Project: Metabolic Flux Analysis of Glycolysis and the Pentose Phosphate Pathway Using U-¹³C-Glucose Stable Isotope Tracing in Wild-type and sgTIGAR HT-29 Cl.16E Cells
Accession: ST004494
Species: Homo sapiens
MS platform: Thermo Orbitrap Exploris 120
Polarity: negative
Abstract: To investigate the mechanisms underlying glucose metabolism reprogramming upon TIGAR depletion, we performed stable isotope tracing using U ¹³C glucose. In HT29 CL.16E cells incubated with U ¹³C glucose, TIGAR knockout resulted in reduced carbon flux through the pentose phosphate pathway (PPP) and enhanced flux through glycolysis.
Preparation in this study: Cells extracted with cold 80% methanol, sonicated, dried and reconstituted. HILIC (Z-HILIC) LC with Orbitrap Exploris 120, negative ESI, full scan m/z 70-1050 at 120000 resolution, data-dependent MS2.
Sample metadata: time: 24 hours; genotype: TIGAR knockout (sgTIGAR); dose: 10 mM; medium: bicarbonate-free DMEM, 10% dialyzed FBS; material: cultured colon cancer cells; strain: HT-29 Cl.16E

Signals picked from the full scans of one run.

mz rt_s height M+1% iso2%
521.990 377 9.2e5 - -
530.967 377 6.9e5 97 -
527.970 377 6.4e5 - -
530.465 377 5.7e5 - -
267.484 377 4.8e5 - -
264.474 377 4.2e5 - -
544.467 377 2.6e5 104 -
556.963 377 2.6e5 - -
549.940 377 2.2e5 - -
550.985 377 2.0e5 - -
557.966 377 1.9e5 44 -
202.079 377 1.8e6 14 -
522.491 377 1.7e6 - -
266.982 377 7.9e5 - -
508.999 377 5.2e5 - -
435.052 377 4.2e5 - -
598.004 377 3.5e5 - -
572.979 377 2.3e5 - -
414.927 377 2.0e5 - -
612.941 377 2.0e5 - -
565.955 377 1.9e5 - -
217.003 377 1.7e6 - -
532.987 377 1.1e6 - -
434.049 377 8.7e5 - -
589.976 377 6.2e5 - -
599.006 377 2.3e5 - -
427.026 377 2.0e5 - -
111.009 377 1.7e6 - -
533.991 377 1.0e6 - -
112.012 377 8.7e5 - -
516.020 377 3.2e5 - -
812.464 377 2.4e5 - -
609.976 377 1.9e5 - -
798.968 378 3.3e5 - -
535.997 378 3.4e5 - -
630.952 378 2.1e5 - -
111.009 378 1.6e6 - -
116.026 378 1.0e6 - -
196.895 378 3.9e5 - -
554.956 378 3.9e5 - -
112.012 379 1.0e6 - -
87.009 379 2.9e5 - -
537.000 379 1.9e5 - -
111.009 379 1.7e6 - -
113.016 379 1.2e6 - -
173.009 379 3.2e5 - -
197.040 379 2.0e6 - -
135.051 379 1.4e6 - -
114.019 379 8.8e5 - -
112.052 379 6.5e5 - -
534.994 379 5.8e5 - -
430.097 380 1.9e6 36 11
194.030 380 1.1e6 - -
175.016 380 3.0e5 - -
449.069 380 2.2e5 - -
432.104 380 7.0e5 7 10
447.063 380 3.6e5 22 -
237.073 380 2.1e5 - -
234.063 380 2.0e5 - -
452.079 380 1.9e5 41 -
429.094 380 1.9e6 - -
78.959 380 1.8e6 - -
229.047 380 1.2e6 10 16
342.080 380 7.7e5 - -
343.083 380 7.4e5 32 -
247.057 380 4.5e5 - -
345.090 380 2.8e5 - -
340.073 380 1.1e6 35 6
235.067 380 3.5e5 - -
236.070 380 3.3e5 - -
232.057 380 2.5e5 - -
233.060 380 2.4e5 - -
197.040 381 1.9e6 - -
134.047 381 1.6e6 - -
261.011 381 1.4e6 - -
254.991 381 3.6e5 - -
386.033 381 1.2e6 17 11
187.996 381 6.3e5 - -
388.040 381 5.9e5 39 -
391.050 381 5.0e5 34 -
390.047 381 4.8e5 - -
168.989 381 3.8e5 - -
294.993 381 2.1e5 - -
197.040 382 1.8e6 - -
554.969 382 3.0e5 - -
229.952 382 2.5e5 - -
297.000 382 2.0e5 - -
287.921 382 1.9e5 - -
187.996 383 9.9e5 - -
96.970 383 9.2e5 - -
555.973 383 2.5e5 - -
303.083 383 5.2e5 16 -
305.090 383 5.0e5 19 -
281.037 383 1.4e6 - -
194.906 383 1.1e6 - -
280.034 383 2.3e5 - -
275.017 384 3.5e5 11 -
119.017 384 5.8e5 - -
317.099 384 5.3e5 16 22
92.034 384 3.5e5 - -
175.016 384 1.9e5 - -
267.093 384 1.9e5 - -
133.014 384 5.9e5 - -
270.103 384 2.0e5 - -
241.001 384 1.9e5 - -
269.100 384 3.2e5 - -
268.096 384 2.7e5 - -
266.090 384 2.4e5 - -
265.086 384 2.2e5 - -
171.911 384 1.9e5 - -
116.026 385 1.0e6 - -
354.061 385 9.6e5 13 4
359.078 385 3.8e5 26 -
358.075 385 3.1e5 - -
261.073 385 1.7e6 12 11
136.024 385 1.4e6 - -
135.021 385 6.1e5 - -
356.068 385 5.0e5 29 5
88.988 385 3.5e5 - -
275.089 385 2.5e5 12 19
133.014 386 6.2e5 - -
118.014 386 4.9e5 - -
134.895 386 3.6e5 - -
116.929 386 6.2e5 - -
402.011 386 3.0e5 14 -
272.883 386 2.3e5 - -
271.057 387 5.4e5 13 9
615.107 387 3.6e5 - -
409.034 387 2.3e5 - -
194.906 387 1.5e6 - -
133.014 387 5.8e5 - -
616.110 387 4.3e5 - -
617.114 387 3.2e5 57 25
410.038 387 2.5e5 - -
407.028 387 2.3e5 40 -
610.090 387 2.3e5 14 -
195.906 387 2.2e5 13 -
146.966 388 7.2e5 - -
143.991 389 2.5e5 - -
115.022 390 1.4e6 - -
630.054 390 5.1e5 58 34
112.052 390 4.9e5 - -
774.084 390 4.0e5 66 39
625.037 390 3.6e5 17 8
742.068 390 3.2e5 25 14
769.067 390 2.4e5 24 -
752.102 390 1.4e6 71 41
747.085 390 9.6e5 21 9
118.014 390 3.2e5 - -
134.047 390 3.0e5 - -
133.014 391 4.7e5 - -
141.017 391 1.7e6 - -
114.019 391 1.3e6 - -
112.012 391 5.3e5 - -
118.014 391 3.3e5 - -
116.929 392 5.5e5 - -
178.026 392 4.9e5 - -
179.029 392 6.2e5 - -
134.036 393 6.7e5 - -
116.072 393 2.2e5 - -
111.009 393 2.0e6 - -
178.026 393 1.4e6 - -
179.029 393 1.3e6 - -
177.023 393 7.1e5 - -
175.016 393 6.9e5 - -
176.019 393 3.3e5 - -
377.988 393 2.4e5 - -
298.004 394 4.8e5 - -
534.952 394 4.3e5 - -
134.009 394 2.7e5 - -
378.991 394 2.5e5 - -
172.009 394 2.3e5 - -
301.014 394 1.7e6 11 5
299.007 394 1.3e6 - -
297.000 394 1.1e6 - -
90.019 394 1.1e6 - -
299.014 394 5.9e5 - -
342.057 394 5.4e5 - -
300.017 394 4.7e5 - -
343.061 394 4.7e5 - -
341.054 394 4.1e5 - -
298.011 394 3.7e5 - -
339.047 394 2.9e5 - -
296.004 394 2.9e5 - -
177.023 394 6.7e5 - -
188.968 394 2.3e5 - -
78.959 394 1.6e6 - -
117.019 394 8.7e5 - -
73.030 394 5.0e5 - -
222.033 394 2.0e5 - -
217.003 395 1.1e6 10 -
294.993 395 5.4e5 - -
594.961 395 4.6e5 21 -
512.463 395 2.2e5 - -
256.974 395 1.9e5 - -
512.970 395 1.6e6 - -
569.969 395 1.5e6 - -
509.960 395 9.4e5 46 30
564.952 395 5.9e5 - -
501.471 395 4.5e5 83 -
534.939 395 3.3e5 - -
531.942 395 2.9e5 - -
203.023 395 2.9e5 - -
399.918 395 2.3e5 - -
235.974 395 2.3e5 - -
112.023 395 2.2e5 - -
392.903 395 1.9e5 - -
114.030 395 7.4e5 - -
85.004 395 3.8e5 - -
512.957 395 3.3e5 - -
533.949 395 3.1e5 - -
251.962 395 2.3e5 - -
591.951 395 2.2e5 - -
256.472 395 2.0e5 - -
88.040 395 1.9e5 - -
570.972 396 9.3e5 - -
415.931 396 9.3e5 - -
113.027 396 5.2e5 - -
504.943 396 3.5e5 - -
202.026 396 2.6e5 22 -
410.018 396 1.8e6 - -
408.012 396 1.2e6 - -
511.967 396 1.1e6 - -
402.995 396 5.1e5 13 -
500.468 396 4.8e5 74 -
486.975 396 4.6e5 - -
254.972 396 4.1e5 - -
499.966 396 3.3e5 - -
593.958 396 3.2e5 - -
616.942 396 2.2e5 - -
255.975 396 1.2e6 - -
255.473 396 1.0e6 - -
254.470 396 6.4e5 - -
111.020 396 6.2e5 - -
397.920 396 1.6e6 13 -
409.015 396 6.8e5 - -
137.028 396 6.8e5 - -
533.936 396 2.2e5 - -
157.014 397 3.5e5 - -
173.009 397 5.6e5 - -
175.025 397 4.0e5 - -
574.975 397 3.8e5 - -
177.023 397 8.3e5 - -
199.044 397 3.2e5 - -
559.140 397 2.3e5 37 -
130.023 397 2.2e5 - -
134.036 397 6.8e5 - -
88.012 397 5.1e5 - -
132.029 397 4.5e5 - -
89.015 398 9.0e5 - -
89.043 398 6.7e5 - -
564.058 398 4.8e5 97 -
135.012 398 4.6e5 - -
883.634 398 2.4e5 - -
87.036 398 2.3e5 - -
275.099 398 6.6e5 - -
342.062 398 5.7e5 - -
92.034 398 4.0e5 - -
310.080 398 3.9e5 - -
643.161 398 3.6e5 - -
311.590 398 2.9e5 56 -
313.100 398 2.8e5 - -
256.476 398 2.8e5 - -
873.144 398 2.5e5 84 57
299.073 398 2.2e5 - -
319.070 398 1.9e5 67 -
338.049 398 1.7e6 12 7
178.026 398 1.5e6 - -
276.102 398 1.2e6 - -
133.033 398 6.7e5 - -
254.078 398 6.1e5 - -
641.154 398 5.9e5 - -
562.051 398 4.2e5 83 -
176.019 398 3.8e5 - -
882.631 398 2.1e5 - -
344.069 398 2.0e5 - -
274.096 399 1.8e6 - -
179.029 399 1.3e6 - -
203.087 399 1.2e6 - -
192.023 399 1.2e6 - -
308.074 399 1.1e6 - -
340.055 399 1.0e6 35 -
309.077 399 9.7e5 46 -
310.090 399 6.1e5 - -
88.040 399 5.7e5 - -
563.054 399 5.0e5 78 -
198.041 399 4.5e5 - -
278.109 399 4.4e5 - -
298.070 399 3.9e5 - -
561.549 399 3.1e5 - -
624.175 399 3.1e5 - -
298.572 399 2.9e5 - -
258.092 399 2.6e5 - -
133.005 399 2.1e5 - -
71.032 399 2.0e5 - -
310.587 399 1.7e6 55 -
633.127 399 1.1e6 - -
306.067 399 1.1e6 25 -
78.959 399 1.1e6 - -
143.046 399 7.1e5 - -
128.035 399 6.7e5 - -
311.093 399 6.7e5 - -
279.112 399 4.6e5 - -
256.085 399 3.6e5 26 -
310.582 399 3.6e5 - -
74.025 399 2.5e5 - -
209.155 399 2.3e5 - -
130.999 399 2.3e5 - -
132.049 399 2.2e5 - -
645.167 399 2.2e5 - -
318.066 399 1.9e5 - -
277.106 399 1.3e6 - -
343.066 399 6.2e5 - -
311.084 399 3.8e5 32 -
644.164 399 2.6e5 - -
311.585 399 2.6e5 48 -
179.046 399 2.4e5 - -
306.077 399 1.3e6 - -
640.151 399 1.0e6 - -
175.016 399 7.7e5 - -
201.071 399 6.3e5 - -
199.044 399 3.6e5 - -
131.026 399 3.0e5 - -
129.019 399 2.6e5 - -
345.072 399 2.6e5 - -
259.095 399 2.5e5 - -
85.029 399 2.4e5 - -
299.575 399 2.2e5 - -
872.141 399 2.0e5 101 -
145.053 399 2.0e5 - -
196.031 399 1.9e5 - -
95.025 399 1.9e5 - -
635.134 400 1.4e6 53 -
136.024 400 8.1e5 - -
87.009 400 6.6e5 - -
87.036 400 2.6e5 - -
318.568 400 2.4e5 - -
296.063 400 2.3e5 - -
317.063 400 2.1e5 - -
280.034 400 1.9e5 - -
133.052 400 1.9e5 - -
638.144 400 1.3e6 - -
90.019 400 1.3e6 - -
639.147 400 1.1e6 - -
179.029 400 1.0e6 - -
177.023 400 7.2e5 - -
86.033 400 3.1e5 - -
297.067 400 2.4e5 - -
312.097 400 2.2e5 - -
637.140 400 1.3e6 - -
642.158 400 5.5e5 - -
168.989 400 4.2e5 - -
281.038 401 1.1e6 - -
667.065 401 2.8e5 28 -
634.130 401 3.8e5 - -
655.108 401 3.5e5 33 -
672.082 401 2.5e5 - -
669.073 401 2.2e5 51 -
279.022 401 2.2e5 - -
91.050 402 4.0e5 - -
660.126 402 3.4e5 - -
661.129 402 2.7e5 - -
671.080 402 2.2e5 - -
136.024 402 6.9e5 - -
657.116 402 4.4e5 49 93
662.133 402 2.7e5 59 -
201.026 402 1.0e6 - -
448.037 403 6.8e5 - -
136.024 403 7.4e5 - -
449.041 403 4.6e5 - -
442.017 403 4.0e5 - -
194.906 403 7.5e5 - -
447.034 403 6.3e5 - -
450.044 403 2.9e5 - -
534.952 403 2.0e5 - -
137.028 404 9.6e5 - -
116.929 404 5.3e5 - -
189.040 404 3.8e5 10 -
194.906 405 1.4e6 - -
78.959 405 7.8e5 - -
272.883 406 2.4e5 - -
146.966 407 8.9e5 - -
116.929 407 6.5e5 - -
194.906 407 1.5e6 - -
195.906 407 2.4e5 11 -
92.034 409 3.1e5 - -
113.015 409 1.0e6 - -
136.024 409 6.7e5 - -
179.029 409 3.8e5 - -
317.966 409 3.6e5 - -
295.984 410 1.3e6 - -
177.023 410 3.0e5 - -
178.026 410 6.7e5 - -
625.545 410 2.4e5 - -
134.036 410 2.4e5 - -
624.040 410 2.1e5 - -
585.047 410 1.8e6 18 16
194.030 410 1.8e6 - -
114.019 410 1.6e6 - -
113.016 410 1.3e6 - -
